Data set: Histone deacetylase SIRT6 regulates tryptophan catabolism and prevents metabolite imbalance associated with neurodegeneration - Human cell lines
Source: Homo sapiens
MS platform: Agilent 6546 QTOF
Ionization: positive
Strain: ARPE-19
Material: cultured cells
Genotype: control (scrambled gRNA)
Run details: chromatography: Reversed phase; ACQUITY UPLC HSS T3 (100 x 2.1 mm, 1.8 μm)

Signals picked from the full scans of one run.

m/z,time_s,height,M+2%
93.602,70,2.8e5,-
200.766,71,1.1e6,-
229.099,71,6.4e5,-
102.115,71,5.3e5,-
300.645,72,4.7e5,-
343.144,72,2.8e5,-
291.640,72,1.5e5,-
182.985,74,5.9e5,15
141.958,74,4.6e5,3
158.165,76,3.3e5,-
73.532,77,1.0e7,-
151.036,77,9.6e6,13
110.009,77,4.7e6,14
74.032,77,2.1e6,-
74.530,77,1.8e6,-
81.520,77,1.6e6,-
53.018,77,1.5e6,-
125.986,77,1.1e6,-
167.013,77,1.0e6,-
94.045,77,9.3e5,-
61.007,77,4.5e5,-
53.519,77,2.7e5,-
131.118,77,2.4e5,-
54.017,77,1.9e5,-
94.546,77,1.9e5,-
84.959,77,1.6e5,-
95.044,77,1.6e5,-
75.032,77,1.5e5,-
114.060,79,1.3e6,-
223.989,79,8.2e5,-
265.015,79,7.4e5,28
227.114,79,4.9e5,-
224.990,79,2.4e5,-
225.987,79,2.3e5,10
129.138,79,2.2e5,-
239.966,79,2.2e5,17
68.982,79,2.0e5,-
64.016,80,7.6e6,1
147.113,80,5.7e5,-
215.223,80,4.7e5,-
175.119,80,1.6e5,-
156.077,80,1.5e5,-
146.166,81,1.1e7,-
203.223,81,4.4e6,1
204.957,81,4.3e5,14
272.944,81,3.3e5,15
177.996,81,2.8e5,-
340.931,81,1.9e5,19
408.919,81,1.6e5,-
105.042,81,1.4e5,-
90.977,82,2.4e6,-
226.951,82,1.4e6,-
158.964,82,1.0e6,-
294.938,82,2.4e5,-
600.282,82,2.1e5,6
362.926,82,2.1e5,-
430.913,82,1.5e5,-
406.948,84,1.4e5,-
164.920,85,2.2e5,-
232.908,85,1.6e5,-
206.055,86,1.3e6,-
203.052,86,4.9e5,-
274.042,86,4.0e5,-
228.037,86,3.0e5,-
280.092,87,1.1e6,-
80.948,87,4.9e5,-
216.922,87,3.3e5,-
82.945,87,1.5e5,-
104.107,99,1.2e6,-
146.117,100,6.8e5,-
138.052,100,2.5e5,-
256.820,100,2.0e5,-
254.823,100,1.6e5,-
137.071,100,1.5e5,-
314.779,100,1.5e5,-
162.112,101,1.6e6,1
116.070,101,8.0e5,-
178.992,102,1.5e5,-
160.133,104,1.1e6,-
114.066,104,3.3e5,-
551.966,105,1.8e5,-
573.948,105,1.7e5,4
595.930,105,1.6e5,-
190.992,105,1.4e5,-
308.091,106,1.8e6,5
330.073,106,1.1e6,5
352.054,106,4.7e5,5
374.036,106,3.2e5,6
431.995,106,1.5e5,41
204.123,107,8.2e6,1
198.037,109,5.3e6,1
215.016,109,2.0e6,2
118.086,109,1.5e6,-
220.019,109,8.8e5,2
176.055,109,6.6e5,-
236.998,109,6.3e5,-
373.085,109,5.4e5,-
229.154,109,4.4e5,-
214.011,109,3.5e5,-
258.110,109,3.0e5,-
293.134,109,2.5e5,-
258.980,109,2.3e5,-
412.045,109,2.1e5,-
277.977,109,1.7e5,-
134.045,109,1.6e5,-
395.067,109,1.6e5,-
434.027,109,1.5e5,-
241.154,110,5.2e5,-
152.032,112,3.5e6,1
130.050,112,2.6e6,1
281.074,112,7.9e5,-
174.014,112,6.1e5,-
231.972,112,4.5e5,-
209.990,112,2.5e5,35
325.038,112,2.1e5,-
259.092,112,2.0e5,89
303.056,112,1.9e5,-
289.930,112,1.7e5,-
286.027,112,1.6e5,-
233.969,112,1.4e5,-
344.059,114,2.1e6,3
135.003,114,1.0e6,-
366.040,114,9.2e5,3
388.022,114,5.2e5,-
322.076,114,3.9e5,-
192.961,114,2.4e5,-
410.004,114,1.8e5,-
539.046,114,1.6e5,-
327.080,116,1.1e6,3
212.053,116,7.5e5,-
349.061,116,3.8e5,-
305.097,116,3.1e5,-
371.043,116,1.9e5,-
190.071,116,1.7e5,-
529.984,116,1.6e5,-
148.060,117,2.4e5,-
118.123,117,2.2e5,-
184.073,119,1.2e6,1
206.055,120,2.3e5,-
484.276,120,1.6e5,-
140.903,121,2.9e5,-
80.948,122,7.6e5,-
138.906,122,4.5e5,-
203.052,122,2.7e5,-
196.865,122,2.6e5,-
256.820,122,2.6e5,-
82.945,122,2.5e5,-
198.862,122,2.4e5,-
254.823,122,1.9e5,-
314.779,122,1.5e5,-
217.068,124,1.6e6,1
146.117,124,2.6e5,-
233.042,124,1.9e5,-
411.146,124,1.7e5,-
154.097,125,1.0e6,-
244.092,125,5.3e5,-
266.074,125,2.9e5,-
167.092,125,2.9e5,-
112.050,125,1.7e5,-
370.052,126,1.6e5,-
136.062,126,1.5e5,-
348.070,127,3.5e5,-
141.066,127,2.8e5,-
823.996,127,2.4e5,70
269.124,127,1.8e5,-
160.134,129,8.4e6,1
664.116,129,4.4e6,6
686.098,129,3.8e6,5
708.080,129,1.7e6,5
332.562,129,8.2e5,-
697.089,129,6.3e5,-
766.038,129,5.8e5,34
675.106,129,4.4e5,-
686.599,129,4.0e5,-
708.581,129,2.7e5,-
178.086,129,1.9e5,-
737.058,129,1.5e5,-
101.003,130,1.4e6,-
145.037,130,5.3e5,-
118.087,131,1.9e7,1
72.081,131,2.3e6,-
123.055,131,9.8e5,-
146.092,131,7.3e5,-
192.159,131,6.2e5,-
140.068,131,6.0e5,-
203.139,131,3.9e5,-
148.097,131,2.2e5,-
338.101,132,1.2e6,5
168.065,132,1.6e5,-
667.166,132,1.5e5,-
204.124,134,2.1e7,1
308.092,134,1.9e7,5
182.081,134,5.8e6,1
150.058,134,4.3e6,5
613.159,134,2.9e6,-
615.174,134,2.4e6,11
307.083,134,1.1e6,-
170.081,134,1.1e6,-
637.155,134,1.0e6,12
219.134,134,5.7e5,-
920.242,134,5.3e5,29
152.032,134,3.1e5,-
320.091,134,2.7e5,-
133.032,134,2.6e5,-
130.050,134,2.5e5,-
645.184,134,2.4e5,-
165.054,134,2.1e5,-
248.149,134,1.7e5,-
156.077,134,1.6e5,-
629.160,134,1.4e5,-
189.123,134,1.4e5,-
380.112,135,3.7e5,6
198.037,135,3.5e5,-
942.224,135,3.4e5,25
198.087,135,2.6e5,-
964.205,135,1.7e5,49
215.016,135,1.6e5,-
284.099,135,1.6e5,-
330.073,136,3.9e6,5
635.141,136,1.3e6,-
346.046,136,4.3e5,12
657.122,136,4.2e5,-
344.058,136,2.4e5,-
659.136,136,2.2e5,12
204.063,136,1.9e5,-
402.093,136,1.6e5,-
681.119,136,1.5e5,-
352.055,137,5.7e5,5
374.036,137,3.0e5,4
679.104,137,2.3e5,-
242.063,139,2.3e5,-
241.154,140,1.1e6,2
229.154,140,8.8e5,-
154.047,141,1.1e6,-
162.112,141,7.5e5,-
132.065,141,2.7e5,-
203.139,141,1.6e5,-
263.160,142,2.3e5,-
176.029,142,1.6e5,-
86.096,144,7.7e6,-
133.106,144,7.6e6,1
154.084,144,2.1e6,1
176.066,144,8.4e5,-
285.178,144,6.2e5,-
234.024,144,4.8e5,32
329.142,144,4.6e5,-
170.058,144,2.5e5,-
263.196,144,1.9e5,-
291.983,144,1.7e5,-
203.052,144,1.6e5,-
132.104,145,3.8e7,-
316.074,146,1.5e5,-
173.078,147,5.9e5,-
282.191,147,2.3e5,-
185.042,149,2.9e5,-
215.139,149,2.8e5,-
260.149,149,1.6e5,-
262.165,150,1.6e6,2
241.154,150,1.0e6,-
212.074,151,8.7e5,5
168.063,151,6.3e5,-
146.081,151,5.1e5,-
203.139,153,3.1e5,-
218.139,154,1.3e7,1
250.959,154,5.7e5,4
350.101,156,6.6e5,6
372.083,156,2.4e5,6
189.123,159,2.7e5,-
138.906,160,2.6e5,-
203.008,160,1.7e5,-
221.092,160,1.4e5,-
122.096,163,4.1e5,-
80.948,166,5.5e5,-
140.903,166,1.5e5,-
310.139,170,2.7e5,-
217.154,171,2.9e5,-
82.945,175,1.7e5,-
177.102,176,1.8e5,-
230.138,179,6.6e5,1
186.112,179,2.0e5,-
247.128,179,1.8e5,-
205.008,183,2.2e5,-
157.083,186,2.7e5,-
311.123,186,1.6e5,-
115.039,191,4.3e6,1
155.031,191,1.8e6,1
177.013,191,1.4e6,1
309.055,191,1.3e6,3
331.037,191,1.1e6,2
87.044,191,9.4e5,-
133.049,191,6.4e5,-
353.019,191,4.7e5,3
463.079,191,2.8e5,-
507.043,191,1.7e5,-
140.068,191,1.7e5,-
199.057,193,2.6e5,-
206.055,194,2.9e5,-
198.995,194,1.6e5,-
367.149,195,7.4e5,4
389.131,195,2.1e5,4
99.044,198,2.5e5,-
139.036,198,2.3e5,-
240.102,201,8.7e5,2
138.906,203,1.5e5,-
217.104,205,1.9e6,1
268.008,206,1.5e5,-
166.088,209,3.8e7,-
167.090,209,1.2e7,1
120.081,209,5.5e6,-
188.068,209,2.4e6,1
331.165,209,1.1e6,4
210.050,209,1.0e6,1
204.042,209,4.2e5,7
397.110,209,3.1e5,3
149.059,209,2.8e5,-
131.049,209,2.6e5,-
353.146,209,2.2e5,-
103.054,209,1.7e5,-
562.189,209,1.5e5,-
529.984,210,2.6e5,4
166.153,211,1.1e6,-
265.154,213,2.2e6,2
122.058,214,1.5e7,-
100.076,214,9.9e6,-
221.126,214,1.7e6,1
199.144,214,1.0e6,-
280.129,214,4.7e5,-
295.128,214,2.0e5,3
246.144,214,1.5e5,-
138.031,214,1.4e5,7
237.087,215,1.3e6,1
259.068,215,2.6e5,-
249.126,216,2.2e5,5
161.018,218,2.5e5,-
209.092,219,2.6e5,-
80.948,220,3.7e5,-
221.092,220,2.9e5,-
233.149,224,4.0e5,-
242.101,225,1.4e7,1
220.119,225,1.3e7,1
461.211,225,1.1e7,4
258.074,225,7.6e5,8
264.082,225,7.4e5,2
483.192,225,6.5e5,4
505.174,225,2.8e5,4
322.040,225,1.9e5,41
157.083,226,9.6e5,-
300.058,226,2.1e5,38
376.194,226,1.8e5,-
189.123,230,1.8e5,-
219.134,233,2.8e5,-
505.102,235,2.3e5,11
483.121,236,8.4e5,11
551.966,240,1.7e5,-
237.123,246,3.2e5,-
233.149,258,3.4e5,2
157.083,259,1.9e6,1
203.139,259,7.1e5,1
146.117,264,2.6e5,-
189.123,264,1.8e5,-
234.079,264,1.6e5,5
64.026,267,2.8e5,-
232.154,272,1.2e6,2
508.002,272,2.1e5,-
247.128,278,3.5e5,2
261.144,282,4.6e5,2
232.155,297,1.1e7,1
261.131,314,1.4e6,2
249.157,318,4.3e6,1
227.175,318,4.0e6,1
475.325,318,2.7e6,5
453.343,318,3.5e5,4
265.131,318,3.2e5,9
157.083,320,6.0e5,-
231.170,325,2.5e5,2
118.086,335,8.8e5,-
122.081,338,2.2e5,-
298.096,353,8.5e5,5
261.144,361,1.5e5,-
244.154,369,1.6e5,-
335.106,371,2.3e6,5
223.107,378,1.9e5,-
199.057,379,6.4e5,-
159.065,379,3.8e5,-
295.165,379,2.2e5,-
276.180,384,1.5e5,-
237.123,386,2.0e5,-
205.099,388,3.6e7,-
206.101,388,1.1e7,1
409.188,388,9.3e6,4
188.071,388,8.6e6,1
231.170,388,9.4e5,-
431.168,388,4.9e5,5
243.053,388,2.6e5,8
159.091,388,2.2e5,-
435.259,388,1.4e5,-
227.079,389,1.5e6,1
318.181,391,3.8e6,3
261.144,391,3.1e5,-
340.163,391,1.6e5,-
